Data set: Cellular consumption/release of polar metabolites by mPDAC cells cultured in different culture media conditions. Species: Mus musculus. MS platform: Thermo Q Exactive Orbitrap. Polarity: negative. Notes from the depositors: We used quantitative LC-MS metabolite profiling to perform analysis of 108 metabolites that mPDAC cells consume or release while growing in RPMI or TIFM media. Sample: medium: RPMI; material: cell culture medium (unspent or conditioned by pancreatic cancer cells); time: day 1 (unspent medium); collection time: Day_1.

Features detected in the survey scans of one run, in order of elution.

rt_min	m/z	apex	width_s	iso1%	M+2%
11.86	505.870	3.7e4	26	-	-
11.86	316.890	2.4e4	42	-	-
11.86	512.856	2.3e4	19	-	-
11.88	396.073	9.1e4	13	21	-
11.88	167.998	2.6e4	41	-	-
11.88	606.227	2.4e4	10	-	-
11.88	662.394	2.4e4	17	-	-
11.88	416.868	2.0e4	10	-	-
11.88	340.934	1.9e4	14	-	-
11.90	115.004	4.8e4	11	-	-
11.90	424.101	2.8e4	10	-	-
11.90	174.940	2.1e4	5	-	-
11.92	298.096	1.2e5	14	-	-
11.92	136.041	5.3e4	18	-	-
11.92	260.894	4.8e4	29	-	-
11.92	361.964	3.1e4	16	-	-
11.92	314.123	2.4e4	14	-	-
11.92	193.037	2.3e4	22	-	-
11.92	107.935	2.3e4	73	-	-
11.92	254.941	2.0e4	11	-	-
11.92	564.838	2.0e4	22	-	-
11.92	159.031	1.9e4	14	-	-
11.94	135.946	1.7e5	56	-	-
11.94	428.890	7.0e4	25	-	-
11.94	425.084	3.4e4	15	-	-
11.94	116.960	2.0e4	61	-	-
11.96	170.998	2.0e5	76	-	-
11.96	180.054	1.1e5	12	-	-
11.96	236.990	5.6e4	36	-	-
11.96	343.953	4.6e4	13	-	-
11.96	94.993	4.2e4	12	-	-
11.96	234.961	4.2e4	11	-	-
11.96	312.939	2.3e4	12	-	-
11.96	339.203	2.3e4	23	-	-
11.96	143.072	2.0e4	76	-	-
11.96	175.037	1.9e4	13	-	-
11.96	439.011	1.9e4	12	-	-
11.98	156.983	1.1e5	12	-	-
11.98	410.880	3.9e4	17	-	-
11.98	259.024	3.9e4	12	-	-
